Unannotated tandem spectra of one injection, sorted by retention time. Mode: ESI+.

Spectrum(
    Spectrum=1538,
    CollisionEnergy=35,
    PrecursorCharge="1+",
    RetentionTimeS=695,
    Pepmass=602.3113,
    productMz=np.array([584.489, 260.239, 592.676, 400.458, 585.437, 583.385, 566.160, 385.675, 471.996, 468.483, 243.110, 479.319, 325.030, 383.301, 519.015, 501.919, 403.450, 473.323, 430.692, 528.444, 399.358, 315.169]),
    intensity=np.array([100, 72, 60, 34, 27, 25, 18, 14, 12, 9, 9, 8, 8, 7, 7, 6, 6, 6, 6, 6, 5, 5])
)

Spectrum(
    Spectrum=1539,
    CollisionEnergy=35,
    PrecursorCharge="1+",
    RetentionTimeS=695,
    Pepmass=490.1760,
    productMz=np.array([471.300, 472.387, 375.408, 343.263, 148.023, 473.357, 454.459, 303.246, 275.173, 361.367, 374.734, 147.038, 304.281, 325.192, 226.205, 455.436, 344.212, 481.120, 390.184, 276.316, 272.274, 244.141]),
    intensity=np.array([100, 93, 40, 39, 28, 22, 17, 16, 13, 13, 11, 11, 11, 11, 9, 9, 8, 7, 7, 6, 6, 6])
)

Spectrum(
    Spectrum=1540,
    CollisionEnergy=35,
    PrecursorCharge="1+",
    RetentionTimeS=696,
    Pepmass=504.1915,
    productMz=np.array([486.355, 485.442, 262.177, 357.184, 468.360, 487.355, 258.148, 148.047, 339.299, 253.193, 261.188, 469.197, 244.222, 276.335, 388.281, 245.033, 226.091, 460.371, 375.280, 358.297, 424.419, 494.972]),
    intensity=np.array([100, 97, 54, 43, 34, 28, 20, 19, 15, 14, 14, 12, 11, 11, 10, 9, 9, 8, 8, 8, 8, 8])
)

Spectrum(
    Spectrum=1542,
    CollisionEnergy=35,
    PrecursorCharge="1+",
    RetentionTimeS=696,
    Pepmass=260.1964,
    productMz=np.array([242.143, 128.988, 243.200, 146.969, 197.133, 83.974]),
    intensity=np.array([100, 55, 23, 19, 16, 3])
)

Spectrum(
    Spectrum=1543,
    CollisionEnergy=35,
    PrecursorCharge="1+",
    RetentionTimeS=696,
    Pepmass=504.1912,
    productMz=np.array([486.362, 485.314, 262.176, 468.294, 357.141, 487.423, 469.361, 244.152, 253.214, 242.126, 375.282, 276.267, 261.112, 245.198, 390.295, 275.248, 258.154, 414.273, 226.080, 432.351, 358.239, 467.415]),
    intensity=np.array([100, 84, 60, 40, 38, 25, 23, 16, 13, 13, 12, 12, 12, 10, 9, 9, 9, 8, 8, 7, 7, 6])
)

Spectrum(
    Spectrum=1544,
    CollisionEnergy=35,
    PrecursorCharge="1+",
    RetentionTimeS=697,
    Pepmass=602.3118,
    productMz=np.array([584.393, 260.151, 585.357, 583.426, 400.416, 566.450, 592.243, 446.316, 592.956, 472.341, 567.438, 383.402, 403.409, 455.379, 414.417, 473.483, 456.147, 470.104, 532.866, 382.311, 537.588, 497.722]),
    intensity=np.array([100, 82, 52, 45, 39, 21, 18, 12, 11, 11, 9, 9, 9, 9, 9, 9, 8, 8, 7, 7, 7, 7])
)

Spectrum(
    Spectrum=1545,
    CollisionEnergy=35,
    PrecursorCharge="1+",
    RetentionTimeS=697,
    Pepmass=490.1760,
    productMz=np.array([148.035, 471.338, 472.333, 375.312, 343.283, 325.070, 455.459, 304.337, 454.317, 473.292, 303.227, 147.099, 481.041, 226.205, 274.739, 357.373, 446.535, 344.220, 391.296, 354.143, 390.082, 248.130]),
    intensity=np.array([100, 78, 58, 39, 31, 16, 13, 13, 12, 12, 11, 10, 8, 8, 8, 7, 6, 6, 6, 4, 4, 4])
)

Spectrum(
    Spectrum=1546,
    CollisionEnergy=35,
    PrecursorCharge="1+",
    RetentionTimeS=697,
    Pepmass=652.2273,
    productMz=np.array([324.794, 486.968, 634.464, 342.780, 515.377, 633.452, 504.747, 271.092, 392.211, 480.802, 235.176, 506.263, 615.267, 288.845, 471.146, 307.046, 643.023, 490.083]),
    intensity=np.array([100, 23, 14, 13, 9, 7, 6, 6, 6, 4, 4, 4, 4, 4, 3, 3, 3, 3])
)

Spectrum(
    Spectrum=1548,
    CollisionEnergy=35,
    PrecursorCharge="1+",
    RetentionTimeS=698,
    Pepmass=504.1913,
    productMz=np.array([486.357, 262.250, 485.318, 357.222, 468.295, 487.460, 226.051, 469.325, 244.096, 242.145, 390.199, 245.190, 276.217, 147.943, 253.213, 373.336, 398.288, 275.281, 358.195, 375.343, 339.327, 467.501]),
    intensity=np.array([100, 93, 79, 52, 48, 25, 19, 19, 19, 17, 15, 14, 11, 11, 11, 11, 10, 10, 9, 9, 8, 8])
)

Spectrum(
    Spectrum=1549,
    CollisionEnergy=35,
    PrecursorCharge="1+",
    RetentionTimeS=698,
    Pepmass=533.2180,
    productMz=np.array([515.320, 514.326, 190.987, 172.946, 516.238, 332.269, 368.132, 386.331, 497.306, 524.535, 498.267, 177.084, 369.159, 496.346, 275.245, 258.184, 488.469, 319.237, 257.301, 387.245, 201.082, 276.253]),
    intensity=np.array([100, 89, 65, 17, 16, 14, 12, 12, 11, 10, 10, 9, 9, 8, 7, 6, 5, 5, 4, 4, 4, 4])
)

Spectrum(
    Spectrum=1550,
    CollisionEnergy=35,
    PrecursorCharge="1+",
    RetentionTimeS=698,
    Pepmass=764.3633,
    productMz=np.array([746.562, 747.576, 511.625, 710.117, 548.437, 745.833, 670.483, 389.393, 728.313, 627.524, 547.734, 645.445, 618.253, 723.967, 466.410, 547.121, 675.769, 550.376, 392.095, 649.335, 488.495, 384.320]),
    intensity=np.array([100, 74, 56, 52, 42, 41, 33, 27, 26, 25, 24, 23, 22, 21, 21, 19, 18, 18, 18, 15, 15, 15])
)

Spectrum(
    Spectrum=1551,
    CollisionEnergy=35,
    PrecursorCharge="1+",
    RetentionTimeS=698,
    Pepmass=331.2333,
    productMz=np.array([147.083, 218.108, 296.296, 130.113, 128.991, 313.263, 314.265, 200.157, 175.123, 185.006, 322.270, 156.938, 169.096, 199.200]),
    intensity=np.array([100, 56, 31, 26, 24, 22, 17, 14, 13, 9, 6, 4, 4, 3])
)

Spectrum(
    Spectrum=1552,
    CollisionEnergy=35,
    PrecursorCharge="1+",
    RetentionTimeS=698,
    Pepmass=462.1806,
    productMz=np.array([444.367, 443.441, 347.166, 246.251, 426.300, 445.231, 234.046, 216.901, 343.181, 453.001, 427.239, 387.327, 262.055, 228.125, 373.348, 425.213, 315.147, 333.177, 355.280, 369.240, 258.161, 276.300]),
    intensity=np.array([100, 62, 53, 46, 37, 24, 20, 18, 18, 18, 17, 15, 14, 14, 11, 11, 10, 10, 10, 10, 9, 9])
)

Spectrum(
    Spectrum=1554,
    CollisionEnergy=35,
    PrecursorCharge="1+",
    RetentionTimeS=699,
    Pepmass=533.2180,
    productMz=np.array([514.309, 515.264, 191.086, 516.266, 497.290, 173.052, 368.210, 386.221, 332.291, 369.220, 498.361, 275.077, 177.085, 258.140, 496.410, 304.244, 201.089, 488.456, 524.952, 387.202, 275.991, 333.370]),
    intensity=np.array([100, 88, 48, 15, 13, 13, 12, 11, 10, 10, 9, 8, 7, 7, 6, 5, 5, 5, 4, 4, 4, 4])
)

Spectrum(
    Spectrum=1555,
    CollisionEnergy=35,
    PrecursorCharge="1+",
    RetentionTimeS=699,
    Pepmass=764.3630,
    productMz=np.array([746.375, 260.223, 747.491, 728.468, 710.342, 627.524, 548.401, 745.355, 255.192, 649.494, 744.067, 691.609, 654.783, 692.522, 505.214, 470.301, 510.471, 528.493, 700.242, 242.121, 544.537, 448.752]),
    intensity=np.array([100, 43, 21, 19, 14, 14, 10, 9, 7, 7, 6, 6, 6, 6, 5, 5, 5, 5, 4, 4, 4, 4])
)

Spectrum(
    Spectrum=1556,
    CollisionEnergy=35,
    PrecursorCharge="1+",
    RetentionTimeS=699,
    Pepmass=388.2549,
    productMz=np.array([242.061, 353.254, 225.094, 371.324, 147.038, 370.354, 275.177, 272.244, 273.239, 130.072, 258.268, 175.097, 129.027, 260.141, 214.102, 197.006, 369.391, 378.688, 354.299, 239.147, 335.377, 257.159]),
    intensity=np.array([100, 62, 39, 29, 24, 16, 15, 13, 7, 6, 5, 5, 5, 5, 5, 4, 4, 4, 4, 3, 3, 3])
)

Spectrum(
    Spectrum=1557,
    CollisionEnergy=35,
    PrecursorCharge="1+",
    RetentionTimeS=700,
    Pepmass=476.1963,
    productMz=np.array([457.410, 458.320, 360.213, 459.341, 440.346, 234.220, 361.344, 359.278, 247.272, 441.260, 242.300, 246.280, 329.259, 311.292, 262.213, 276.217, 467.522, 258.183, 330.310, 414.367, 259.177, 356.157]),
    intensity=np.array([100, 96, 43, 34, 23, 21, 19, 19, 17, 17, 15, 14, 12, 8, 8, 8, 8, 7, 6, 6, 6, 6])
)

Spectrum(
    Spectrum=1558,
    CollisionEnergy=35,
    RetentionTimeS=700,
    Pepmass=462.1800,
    productMz=np.array([444.278, 347.336, 443.343, 246.193, 445.437, 426.265, 228.197, 373.093, 346.046, 418.386, 262.160, 270.093, 427.287, 232.256, 216.811, 276.294, 248.146, 387.317, 315.251, 333.250, 355.262, 357.227]),
    intensity=np.array([100, 91, 28, 25, 17, 16, 15, 13, 12, 10, 10, 10, 10, 10, 9, 8, 8, 8, 7, 7, 7, 7])
)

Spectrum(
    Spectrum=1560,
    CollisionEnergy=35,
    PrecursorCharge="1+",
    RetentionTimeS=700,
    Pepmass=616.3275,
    productMz=np.array([598.405, 400.322, 599.339, 597.419, 501.433, 331.226, 244.193, 585.535, 372.176, 382.331, 572.522, 383.284, 580.317, 469.348, 487.243, 581.337, 606.737, 586.538, 554.361, 488.379, 313.245, 483.503]),
    intensity=np.array([100, 79, 47, 46, 28, 28, 19, 18, 17, 17, 15, 13, 13, 12, 11, 11, 11, 9, 9, 7, 7, 7])
)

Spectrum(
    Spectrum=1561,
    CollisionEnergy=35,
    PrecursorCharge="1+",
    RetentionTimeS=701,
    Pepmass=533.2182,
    productMz=np.array([515.281, 514.357, 191.072, 516.227, 172.924, 497.316, 369.209, 386.337, 176.982, 275.188, 332.283, 488.579, 498.370, 370.247, 304.246, 387.233, 489.510, 276.146, 258.175, 403.388, 404.425, 496.388]),
    intensity=np.array([100, 93, 59, 23, 20, 17, 13, 12, 11, 11, 9, 8, 8, 7, 7, 6, 6, 6, 6, 6, 5, 5])
)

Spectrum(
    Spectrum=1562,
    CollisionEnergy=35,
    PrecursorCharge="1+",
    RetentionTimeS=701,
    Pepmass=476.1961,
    productMz=np.array([458.286, 457.305, 360.241, 246.188, 361.297, 247.195, 459.278, 440.438, 441.420, 234.154, 359.242, 242.097, 330.270, 329.240, 432.323, 258.192, 378.343, 414.380, 431.424, 276.239, 325.090, 311.246]),
    intensity=np.array([100, 66, 51, 37, 34, 32, 32, 31, 23, 21, 20, 13, 12, 11, 11, 11, 11, 10, 9, 8, 8, 8])
)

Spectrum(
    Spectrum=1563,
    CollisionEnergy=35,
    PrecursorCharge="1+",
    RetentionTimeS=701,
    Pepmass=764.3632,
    productMz=np.array([746.400, 747.669, 636.511, 528.492, 685.442, 531.442, 720.824, 460.256, 530.515, 434.514, 518.338, 728.380, 617.375, 287.317, 645.413, 515.594, 513.833, 584.582, 548.740, 558.506, 373.070, 517.260]),
    intensity=np.array([100, 79, 48, 42, 40, 31, 29, 27, 27, 26, 25, 24, 20, 20, 19, 19, 19, 19, 18, 18, 17, 17])
)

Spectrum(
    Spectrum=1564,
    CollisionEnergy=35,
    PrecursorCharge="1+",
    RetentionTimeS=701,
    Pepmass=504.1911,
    productMz=np.array([487.283, 486.280, 469.345, 488.322, 262.231, 470.328, 263.179, 276.134, 358.230, 359.233, 399.302, 245.032, 373.416, 355.178, 357.204, 495.900, 417.310, 242.991, 226.051, 390.340, 468.527, 391.314]),
    intensity=np.array([100, 54, 39, 34, 31, 25, 21, 20, 18, 15, 14, 14, 14, 12, 11, 11, 10, 9, 9, 9, 9, 8])
)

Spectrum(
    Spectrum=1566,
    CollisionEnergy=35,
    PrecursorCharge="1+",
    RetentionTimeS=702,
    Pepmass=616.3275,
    productMz=np.array([598.360, 400.324, 597.407, 599.394, 331.131, 382.299, 501.358, 372.312, 572.399, 585.406, 244.127, 383.395, 581.500, 580.423, 269.085, 606.464, 355.234, 364.415, 373.297, 272.245, 286.352, 530.319]),
    intensity=np.array([100, 95, 48, 34, 26, 25, 23, 23, 20, 20, 17, 17, 12, 10, 9, 9, 8, 8, 8, 7, 7, 6])
)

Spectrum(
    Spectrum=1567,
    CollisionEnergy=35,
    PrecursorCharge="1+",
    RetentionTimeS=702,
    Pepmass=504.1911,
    productMz=np.array([487.405, 486.479, 262.210, 469.396, 358.167, 263.145, 276.170, 359.311, 488.418, 496.694, 470.528, 373.258, 355.179, 357.215, 244.093, 390.209, 374.319, 442.484, 245.111, 254.179, 372.278, 253.117]),
    intensity=np.array([100, 85, 43, 39, 37, 24, 19, 17, 17, 14, 13, 13, 13, 12, 12, 12, 12, 11, 11, 11, 10, 10])
)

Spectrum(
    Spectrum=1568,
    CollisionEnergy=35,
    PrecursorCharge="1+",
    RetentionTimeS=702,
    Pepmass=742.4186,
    productMz=np.array([724.468, 289.183, 725.495, 501.403, 272.136, 484.255, 404.280, 441.304, 707.483, 706.509, 483.186, 386.195, 586.341, 623.579]),
    intensity=np.array([100, 87, 55, 41, 19, 13, 9, 6, 6, 6, 6, 5, 5, 4])
)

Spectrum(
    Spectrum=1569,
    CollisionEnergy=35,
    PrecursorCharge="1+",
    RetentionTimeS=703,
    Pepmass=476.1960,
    productMz=np.array([457.300, 458.323, 246.166, 247.206, 360.233, 440.247, 361.229, 459.339, 359.306, 441.413, 329.219, 234.079, 439.330, 432.393, 275.009, 276.120, 258.169, 262.189, 343.175, 311.189, 248.238, 242.168]),
    intensity=np.array([100, 93, 65, 61, 46, 22, 21, 20, 19, 19, 18, 15, 12, 11, 10, 10, 9, 9, 9, 9, 9, 8])
)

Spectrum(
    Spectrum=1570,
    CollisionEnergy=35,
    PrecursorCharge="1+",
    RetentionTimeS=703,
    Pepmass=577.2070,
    productMz=np.array([559.357, 235.062, 558.388, 430.196, 244.149, 413.313, 532.413, 560.441, 390.413, 226.132, 412.164, 540.486, 541.395, 234.238, 497.511, 429.198, 431.359, 533.444, 414.288, 567.417, 217.122, 542.316]),
    intensity=np.array([100, 86, 83, 46, 41, 29, 24, 19, 19, 17, 16, 14, 13, 12, 9, 9, 9, 9, 8, 8, 8, 7])
)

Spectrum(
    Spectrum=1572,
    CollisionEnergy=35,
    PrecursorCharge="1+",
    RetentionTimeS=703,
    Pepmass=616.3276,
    productMz=np.array([400.369, 598.378, 597.360, 599.481, 331.195, 501.399, 382.260, 580.198, 585.379, 572.386, 244.159, 372.299, 383.248, 286.150, 313.179, 606.943, 469.427, 581.350, 363.996, 373.256, 588.556, 365.811]),
    intensity=np.array([100, 72, 41, 34, 23, 20, 16, 14, 13, 13, 12, 11, 10, 9, 8, 8, 8, 8, 7, 6, 5, 5])
)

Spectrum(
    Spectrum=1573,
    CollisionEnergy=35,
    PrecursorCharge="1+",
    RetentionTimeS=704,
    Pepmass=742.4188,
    productMz=np.array([724.488, 289.247, 725.491, 501.277, 272.187, 404.282, 682.524, 586.443, 483.418, 484.354, 707.453, 345.329, 441.332]),
    intensity=np.array([100, 82, 39, 38, 14, 7, 6, 5, 5, 5, 4, 4, 4])
)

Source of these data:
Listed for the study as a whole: food metagenome, blank sample
Mass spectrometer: LTQ-FT (Thermo Fisher Scientific)
Sample: food: Natto; organism: food metagenome
Data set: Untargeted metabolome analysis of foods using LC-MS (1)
